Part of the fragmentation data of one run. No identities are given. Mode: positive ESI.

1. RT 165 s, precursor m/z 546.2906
233.112:100
261.109:46
215.121:38
136.050:25
286.163:22
70.030:22
183.129:20
279.121:17
376.179:17
234.115:16
211.126:13
116.042:12
272.148:11
143.093:10

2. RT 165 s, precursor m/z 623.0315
540.004:100
623.032:99
477.985:41
558.015:34
393.964:22
475.990:21
455.983:19
413.971:14
415.967:13
331.944:11
245.098:10
541.007:10
351.952:8
457.979:6

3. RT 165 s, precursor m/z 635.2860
341.173:100
244.114:58
342.174:20
267.102:14
328.156:11
245.115:11
147.052:11
392.158:8
203.101:7
70.030:5
195.094:4
295.099:4
217.110:4
314.158:4

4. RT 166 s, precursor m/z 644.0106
226.102:100
245.099:96
472.236:85
355.153:58
314.158:36
136.051:32
70.029:32
217.102:31
198.104:29
207.095:28
244.113:28
211.126:27
183.128:26
115.058:24

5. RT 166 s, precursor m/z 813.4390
312.181:100
528.300:94
217.101:56
597.323:53
318.155:46
211.126:41
183.129:32
529.304:28
244.114:23
294.169:21
598.326:20
813.439:18
313.184:17
383.185:13

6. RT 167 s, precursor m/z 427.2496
215.121:100
128.080:51
139.098:41
155.059:34
167.095:31
195.093:27
213.105:27
185.108:27
127.060:23
169.075:19
70.029:16
216.125:14
272.147:13
86.064:12

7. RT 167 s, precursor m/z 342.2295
229.138:100
70.030:28
86.064:13
214.097:13
183.129:12
230.141:10
110.043:4
205.092:4
261.112:4
98.029:4
223.104:3
323.160:3
296.112:3
142.096:3

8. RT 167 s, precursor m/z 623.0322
540.004:100
623.031:89
477.985:36
558.015:32
393.964:23
475.988:22
455.983:18
413.971:13
415.966:12
331.943:11
541.006:8
351.951:8
289.931:6
457.978:6

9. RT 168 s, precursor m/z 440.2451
244.114:100
147.052:46
169.112:23
245.117:19
130.023:16
70.030:16
227.086:10
129.076:9
136.051:7
197.110:6
211.127:5
226.102:5
120.052:4
115.059:4

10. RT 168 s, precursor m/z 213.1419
138.102:100
70.030:75
154.051:69
98.030:56
211.125:47
114.062:39
195.072:35
86.064:30
183.128:26
72.009:15
185.051:15
167.038:15
132.932:14
155.130:13

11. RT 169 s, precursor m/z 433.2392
263.125:100
70.030:21
264.127:17
143.094:10
141.077:5
166.065:5
72.045:4
334.165:4
169.075:4
120.053:4
171.091:3
217.116:3
110.042:2

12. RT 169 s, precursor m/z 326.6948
244.114:100
147.052:62
169.112:54
185.145:47
130.023:34
70.030:31
227.086:26
86.064:25
213.142:24
197.110:18
72.046:16
245.116:11
211.126:9
310.202:9

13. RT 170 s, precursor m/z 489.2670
233.112:100
136.050:73
211.126:68
183.129:65
261.109:53
279.121:40
116.042:31
263.125:29
70.030:25
234.115:21
245.113:20
376.179:16
374.200:16
489.266:12

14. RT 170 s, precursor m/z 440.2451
244.114:100
245.114:59
70.030:57
129.077:53
142.098:49
227.086:46
200.120:46
120.053:43
147.053:43
215.122:35
169.112:34
199.124:33
86.064:32
110.043:31

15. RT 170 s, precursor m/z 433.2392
263.125:100
70.030:28
264.128:18
143.093:13
110.042:9
141.078:8
120.053:7
86.064:7
217.117:6
171.092:6
72.047:5
169.076:5
173.070:4
129.077:4

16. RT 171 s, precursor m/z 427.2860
215.121:100
70.030:17
185.145:14
216.124:13
86.064:9
169.112:8
72.046:5
211.126:3
183.129:3
213.142:2

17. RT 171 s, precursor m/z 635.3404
314.160:100
217.102:44
315.163:19
296.148:8
70.030:7
211.126:7
245.111:7
183.129:6
86.064:6
419.222:6
218.106:5
391.226:5
195.093:5
427.250:4

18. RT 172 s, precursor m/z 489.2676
229.138:100
136.050:56
233.112:37
70.030:34
183.129:30
211.126:20
245.111:19
129.077:16
116.042:15
86.064:15
261.109:13
279.120:12
230.141:12
110.042:11

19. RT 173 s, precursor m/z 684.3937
230.097:100
243.119:90
356.209:46
215.122:17
244.122:12
231.100:12
455.282:11
357.212:11
681.323:8
213.069:8
329.172:8
86.064:6
427.286:6
185.145:5

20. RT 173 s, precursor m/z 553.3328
229.138:100
212.085:47
553.333:22
325.177:21
211.126:19
440.245:19
309.135:18
183.129:16
230.142:16
70.030:14
184.087:11
326.162:10
343.189:10
195.058:10

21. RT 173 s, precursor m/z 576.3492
223.138:100
251.135:81
211.126:74
183.129:67
326.197:39
110.042:35
178.113:18
229.138:17
576.349:16
116.043:15
224.141:15
252.138:14
461.283:14
212.130:11

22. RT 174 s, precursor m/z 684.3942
243.119:100
230.097:96
356.209:41
215.122:22
244.122:14
231.100:12
86.064:10
357.212:9
455.282:9
213.070:9
329.172:7
185.144:5
427.286:5
681.323:4

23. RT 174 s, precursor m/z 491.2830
229.138:100
136.050:42
230.141:18
235.128:15
70.030:11
137.054:5
183.129:4
236.131:3
245.113:2

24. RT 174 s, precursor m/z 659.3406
245.098:100
217.116:23
489.230:14
246.102:12
268.152:9
657.322:7
392.175:6
70.030:5
490.233:5
218.119:4
171.091:4
387.232:3
169.075:3
415.228:3

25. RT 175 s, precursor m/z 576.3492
223.138:100
251.135:85
211.126:76
183.129:69
244.114:50
110.042:41
326.197:33
178.113:23
116.043:17
224.141:15
576.349:14
229.138:14
252.139:13
212.129:13

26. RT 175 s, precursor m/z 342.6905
243.118:100
215.122:85
86.064:55
70.030:25
213.069:21
230.098:21
183.128:12
244.122:12
216.122:11
110.041:11
301.074:11
133.035:10
319.085:9
185.144:9

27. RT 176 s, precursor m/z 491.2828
229.138:100
136.050:46
245.113:40
70.030:21
183.129:19
235.128:17
230.142:16
266.099:12
120.053:11
351.193:9
227.086:6
246.116:6
263.125:4
137.053:4

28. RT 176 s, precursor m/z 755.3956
229.138:100
440.246:76
212.085:66
244.114:28
441.248:20
230.142:13
184.088:12
316.139:8
343.188:8
527.242:8
213.088:8
167.059:7
755.396:7
413.197:6

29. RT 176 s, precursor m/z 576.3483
223.139:100
211.126:81
251.136:75
183.129:73
244.114:57
110.042:41
326.198:32
147.052:22
178.113:21
116.043:19
576.349:14
224.141:14
229.137:14
212.129:14

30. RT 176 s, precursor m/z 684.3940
243.119:100
230.097:64
356.209:52
215.122:20
244.119:16
455.281:12
357.212:12
229.138:10
231.097:10
86.064:8
213.069:8
427.285:7
212.085:6
329.172:6

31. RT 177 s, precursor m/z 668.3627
229.138:100
212.085:56
440.245:39
230.141:14
184.088:12
441.248:11
201.105:10
167.059:8
309.137:7
343.189:7
195.057:7
326.162:7
213.088:6
70.030:6

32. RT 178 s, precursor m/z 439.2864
229.138:100
326.196:62
183.129:21
70.030:19
230.141:16
327.201:15
211.126:14
86.064:10
126.028:9
98.030:6
142.098:4
195.095:4
129.076:3
215.122:3

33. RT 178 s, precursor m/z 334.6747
201.104:100
212.085:46
229.139:43
167.059:41
156.079:29
184.087:24
86.064:24
70.030:22
309.134:19
141.078:17
195.057:17
202.107:10
125.044:10
183.130:7

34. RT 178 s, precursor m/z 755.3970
229.138:100
244.114:80
440.245:72
212.085:61
301.138:48
243.119:34
245.100:24
356.211:24
753.451:23
215.122:23
441.251:23
197.108:20
230.098:20
314.160:19

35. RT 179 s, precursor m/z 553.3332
326.197:100
229.138:91
200.120:29
327.200:24
230.142:13
70.030:7
228.117:7
155.095:6
126.028:5
183.093:4
195.093:4
325.177:4
201.124:3
86.064:3

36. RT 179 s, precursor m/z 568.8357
230.097:100
468.241:21
226.102:17
231.100:14
213.069:13
339.194:11
129.076:6
70.030:5
133.035:5
469.245:5
340.196:3
198.105:3
553.332:3
227.104:3

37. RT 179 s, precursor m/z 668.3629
229.138:100
212.085:50
440.245:36
230.141:13
184.088:12
245.099:11
201.105:11
244.115:9
441.249:8
70.030:8
167.059:7
213.089:7
343.189:7
195.057:5

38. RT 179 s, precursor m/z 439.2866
229.138:100
326.198:63
183.128:38
211.126:26
70.030:21
230.142:15
86.064:13
327.200:12
126.029:9
184.131:5
98.028:5
116.042:5
120.053:5
110.042:5

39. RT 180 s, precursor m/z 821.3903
527.280:100
528.284:29
821.389:11
323.162:9
430.225:9
244.114:9
392.157:9
267.101:6
226.101:6
529.284:6
328.158:5
295.100:4
428.210:4
70.030:4

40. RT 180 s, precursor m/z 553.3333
326.197:100
229.138:95
200.120:29
327.200:22
230.142:14
228.118:7
70.030:7
126.028:5
155.094:5
86.064:4
183.092:4
195.093:4
201.123:4
328.203:3

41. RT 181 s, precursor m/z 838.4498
594.324:100
838.449:78
365.210:69
337.214:62
595.326:33
230.097:32
609.339:27
366.214:15
245.113:13
252.120:13
338.217:13
183.129:12
610.343:10
577.296:9

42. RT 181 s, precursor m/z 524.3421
169.112:100
197.109:70
213.142:22
185.145:22
310.202:17
312.181:16
116.042:15
70.030:13
170.115:12
215.120:11
198.112:9
86.063:8
211.125:7
183.128:6

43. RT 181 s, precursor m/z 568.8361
230.097:100
226.103:18
468.241:14
231.098:14
213.070:14
339.193:12
70.030:11
129.077:9
469.235:8
229.140:8
244.114:7
183.129:7
86.064:6
215.122:6

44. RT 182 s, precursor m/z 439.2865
183.129:100
211.126:79
229.138:21
116.043:21
70.030:18
184.132:15
86.064:14
212.129:13
326.197:11
324.217:9
126.028:5
98.029:5
439.286:5
230.142:3

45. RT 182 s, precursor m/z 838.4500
594.324:100
838.449:70
365.211:67
337.214:60
230.097:35
595.327:33
609.339:27
366.213:15
183.129:14
252.120:13
338.217:13
245.114:12
428.210:10
577.297:10

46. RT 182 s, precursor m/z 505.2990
229.138:100
136.050:32
230.142:18
249.145:15
70.030:10
183.129:6
86.064:5
250.148:3
137.054:3

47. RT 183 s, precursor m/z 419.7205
230.097:100
155.059:66
183.129:55
337.214:52
217.116:42
70.030:41
245.114:31
213.070:28
365.209:24
399.198:23
252.119:21
148.988:16
240.156:16
133.035:16

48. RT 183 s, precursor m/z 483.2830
215.121:100
211.126:20
183.128:17
70.030:13
216.125:13
308.185:12
409.240:9
391.228:6
86.064:6
230.097:5
169.112:5
312.181:5
195.094:5
316.178:5

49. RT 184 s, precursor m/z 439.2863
183.129:100
211.126:77
229.138:27
116.043:19
86.064:17
70.030:17
184.132:14
326.197:12
212.130:12
185.144:9
324.218:7
126.028:5
213.142:4
230.140:3

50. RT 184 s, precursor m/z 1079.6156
852.487:100
1079.616:65
853.489:41
638.352:28
865.481:28
308.186:17
866.482:14
854.493:12
409.240:11
764.434:9
537.302:8
639.355:7
620.341:7
636.373:6

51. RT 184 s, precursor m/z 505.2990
229.138:100
136.050:43
70.030:19
230.140:18
230.098:14
249.144:14
226.101:10
86.064:9
110.042:9
183.129:8
215.120:6
468.243:6
120.053:5
166.039:5

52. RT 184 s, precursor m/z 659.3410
344.173:100
227.087:45
169.075:42
659.341:25
141.078:25
199.089:24
120.053:18
345.176:17
245.106:17
217.114:15
244.115:15
183.129:14
491.248:14
229.102:14

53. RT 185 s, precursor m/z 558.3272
263.125:100
360.183:94
361.187:26
264.129:19
171.127:8
70.030:8
126.028:6
195.093:5
199.125:4
362.189:3
167.096:2
166.064:2
265.131:2
98.029:2

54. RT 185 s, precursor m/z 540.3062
215.122:100
200.120:47
216.125:15
201.105:15
308.186:14
537.301:11
409.237:10
155.094:10
70.029:9
228.118:8
86.064:8
183.092:8
391.227:7
211.127:7

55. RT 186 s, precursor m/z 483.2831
215.122:100
211.127:18
183.128:17
308.185:15
70.030:14
216.124:12
409.237:8
391.227:7
86.064:6
294.169:5
440.247:5
316.175:5
230.098:5
169.113:4

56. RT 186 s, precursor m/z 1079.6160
852.487:100
1079.615:49
853.488:45
638.351:25
865.483:23
866.472:17
308.186:15
854.490:13
409.238:11
639.353:10
537.299:8
764.430:7
867.477:7
620.339:6

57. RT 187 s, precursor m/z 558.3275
263.125:100
360.183:91
361.186:26
264.128:18
70.030:8
171.128:8
126.028:5
195.093:5
199.125:4
167.096:3
362.188:3
98.029:2
166.064:2

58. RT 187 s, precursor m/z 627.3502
383.221:100
229.138:92
286.164:41
155.058:26
384.224:25
217.116:22
245.113:17
627.348:15
230.141:14
530.295:10
70.030:7
287.167:7
337.214:7
127.060:6

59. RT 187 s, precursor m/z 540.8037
215.121:100
200.121:47
216.125:14
308.186:14
537.300:12
201.105:12
155.095:10
409.239:9
70.030:9
86.064:9
228.118:8
183.092:8
211.127:7
183.129:7

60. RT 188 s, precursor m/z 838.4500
838.448:100
594.324:87
337.212:70
365.210:63
230.098:35
595.326:30
609.341:23
245.111:18
183.129:18
366.214:17
244.115:16
252.119:14
217.115:11
577.296:10

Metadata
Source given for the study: Skin microbe isolates
MS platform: impact HD
This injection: medium: TSB; extract: SPE HLB, 100% MeOH elution; setting: human skin isolate; material: culture extract of skin isolate
Title: Human Skin Microbiome Isolates
